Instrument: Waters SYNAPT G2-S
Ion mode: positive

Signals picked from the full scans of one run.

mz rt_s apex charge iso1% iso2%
354.287 1034 3.9e2 - - -
780.709 1034 3.4e2 - - -
792.702 1034 3.2e2 - - -
125.071 1039 1.4e3 - - -
226.144 1039 7.7e2 - - -
323.196 1039 7.4e2 - - -
344.990 1039 7.2e2 - - -
173.079 1039 7.2e2 - - -
837.752 1039 6.3e2 1 55 -
220.169 1039 5.9e2 - - -
520.331 1039 5.8e2 - - -
235.182 1039 5.5e2 - - -
584.472 1039 4.7e2 - - -
401.984 1039 4.2e2 - - -
843.686 1039 3.7e2 - - -
603.536 1043 7.5e2 - - -
725.222 1043 7.4e2 - - -
224.165 1043 6.8e2 - - -
309.189 1043 6.2e2 - - -
308.026 1043 5.8e2 - - -
261.196 1043 5.5e2 - - -
432.277 1043 4.7e2 - - -
376.357 1043 4.6e2 - - -
652.410 1043 4.5e2 - - -
236.165 1043 4.4e2 - - -
372.099 1043 4.3e2 - - -
179.118 1043 3.6e2 - - -
845.706 1043 3.1e2 - - -
206.118 1048 1.1e3 - - -
750.519 1048 9.4e2 1 65 -
267.997 1048 7.4e2 - - -
399.249 1048 6.9e2 - - -
162.091 1048 5.6e2 - - -
193.145 1048 5.2e2 - - -
191.118 1048 4.5e2 - - -
279.206 1048 4.0e2 - - -
371.326 1048 3.7e2 - - -
343.295 1051 5.7e2 - - -
328.965 1051 5.4e2 - - -
521.133 1051 4.2e2 - - -
765.535 1051 3.8e2 - - -
413.265 1051 3.7e2 - - -
254.140 1051 3.6e2 - - -
496.417 1051 3.6e2 - - -
436.357 1051 3.5e2 - - -
502.371 1051 3.1e2 - - -
599.501 1051 3.0e2 - - -
764.215 1056 1.1e3 - - -
539.162 1056 8.7e2 - - -
328.209 1056 6.1e2 - - -
809.741 1056 5.2e2 - - -
686.549 1056 4.5e2 - - -
614.481 1056 4.4e2 - - -
546.397 1056 4.2e2 - - -
101.060 1056 4.0e2 - - -
804.238 1056 3.9e2 - - -
849.750 1056 3.5e2 - - -
424.363 1056 3.0e2 - - -
327.201 1059 1.3e3 - - -
693.178 1059 7.5e2 - - -
248.058 1059 5.9e2 - - -
564.357 1059 5.7e2 - - -
149.082 1059 5.1e2 - - -
311.204 1059 5.1e2 - - -
608.383 1059 4.7e2 - - -
787.613 1059 4.2e2 - - -
764.531 1059 4.0e2 - - -
418.032 1059 4.0e2 - - -
250.180 1059 3.6e2 - - -
506.312 1059 3.1e2 - - -
309.217 1063 9.9e2 - - -
125.108 1063 7.6e2 - - -
836.771 1063 6.6e2 - - -
644.492 1063 5.7e2 - - -
277.190 1063 5.1e2 - - -
270.314 1063 4.7e2 - - -
193.169 1063 4.5e2 - - -
267.208 1063 3.8e2 - - -
526.431 1063 3.0e2 - - -
262.180 1068 5.2e2 - - -
236.201 1068 4.3e2 - - -
441.319 1068 4.0e2 - - -
669.206 1068 3.2e2 - - -
672.530 1068 3.1e2 - - -
283.175 1071 1.0e3 - - -
476.304 1071 6.2e2 - - -
782.724 1071 6.2e2 - - -
690.201 1071 5.8e2 - - -
540.444 1071 5.1e2 - - -
505.103 1071 5.0e2 - - -
268.995 1071 3.9e2 - - -
149.096 1071 3.7e2 - - -
728.587 1071 3.7e2 - - -
781.704 1071 3.5e2 - - -
540.156 1071 3.5e2 - - -
197.166 1071 2.5e2 - - -
209.164 1080 1.2e3 1 25 -
577.519 1080 7.7e2 - - -
727.233 1080 5.7e2 - - -
845.697 1080 5.0e2 - - -
603.528 1080 4.5e2 - - -
792.706 1080 3.6e2 - - -
445.263 1080 3.2e2 - - -
399.250 1084 9.2e2 - - -
239.149 1084 8.3e2 - - -
608.391 1084 4.5e2 - - -
369.428 1084 4.0e2 - - -
651.141 1084 3.9e2 - - -
829.259 1084 3.8e2 - - -
391.341 1084 3.5e2 - - -
838.750 1084 3.4e2 - - -
289.139 1084 3.4e2 - - -
658.512 1084 3.0e2 - - -
182.118 1084 2.5e2 - - -
710.200 1088 9.9e2 - - -
177.112 1088 9.3e2 - - -
170.137 1088 9.0e2 - - -
341.352 1088 6.9e2 - - -
824.776 1088 5.8e2 - - -
779.137 1088 4.5e2 - - -
225.160 1088 4.3e2 - - -
158.154 1088 2.9e2 - - -
822.748 1091 9.3e2 - - -
199.180 1091 8.0e2 - - -
224.127 1091 7.6e2 - - -
371.102 1091 6.7e2 - - -
313.322 1091 6.2e2 - - -
499.154 1091 5.2e2 - - -
628.497 1091 4.6e2 - - -
794.705 1091 4.4e2 - - -
520.138 1091 4.2e2 - - -
668.612 1091 4.1e2 - - -
758.562 1091 3.4e2 - - -
147.066 1091 2.9e2 - - -
688.522 1091 2.6e2 - - -
823.752 1096 8.0e2 - - -
837.773 1096 6.9e2 - - -
388.253 1096 4.9e2 - - -
374.339 1096 4.6e2 - - -
268.300 1096 4.1e2 - - -
833.690 1096 3.3e2 - - -
207.122 1096 3.2e2 - - -
344.227 1096 3.0e2 - - -
786.597 1100 7.0e2 1 63 -
281.187 1100 4.2e2 - - -
211.182 1100 4.1e2 - - -
457.273 1100 3.8e2 - - -
552.635 1100 3.7e2 - - -
168.114 1100 3.3e2 - - -
237.232 1104 8.2e2 - - -
354.285 1104 8.0e2 - - -
348.328 1104 7.4e2 - - -
600.465 1104 6.4e2 - - -
608.376 1104 6.0e2 - - -
296.295 1104 5.8e2 - - -
207.185 1104 5.6e2 - - -
308.024 1104 4.8e2 - - -
221.140 1104 4.4e2 - - -
109.102 1104 4.0e2 - - -
803.650 1104 2.9e2 - - -
723.513 1108 9.1e2 - - -
284.026 1108 8.4e2 - - -
181.134 1108 7.2e2 - - -
432.279 1108 5.6e2 - - -
795.723 1108 5.2e2 - - -
198.991 1108 4.8e2 - - -
154.123 1108 4.0e2 - - -
318.278 1108 3.3e2 - - -
810.756 1113 6.3e2 - - -
848.777 1113 5.6e2 - - -
706.121 1113 4.3e2 - - -
151.124 1113 3.8e2 - - -
195.113 1113 3.3e2 - - -
197.165 1113 2.5e2 - - -
322.212 1116 7.7e2 - - -
551.637 1116 7.2e2 - - -
343.295 1116 7.2e2 - - -
847.753 1116 4.5e2 - - -
241.235 1116 4.0e2 - - -
668.622 1116 3.9e2 - - -
227.200 1116 3.7e2 - - -
207.149 1116 3.7e2 - - -
522.600 1120 6.4e2 - - -
182.173 1120 6.4e2 - - -
286.310 1120 6.2e2 - - -
413.266 1120 4.6e2 - - -
358.015 1120 4.6e2 - - -
371.326 1120 3.9e2 - - -
815.651 1120 3.4e2 - - -
369.427 1120 3.2e2 - - -
653.139 1120 3.0e2 - - -
328.963 1120 2.8e2 - - -
805.241 1120 2.4e2 - - -
363.309 1125 7.6e2 - - -
415.252 1125 6.4e2 - - -
228.101 1125 4.7e2 - - -
218.110 1125 4.0e2 - - -
615.175 1125 3.9e2 - - -
191.055 1125 3.6e2 - - -
459.277 1125 3.2e2 - - -
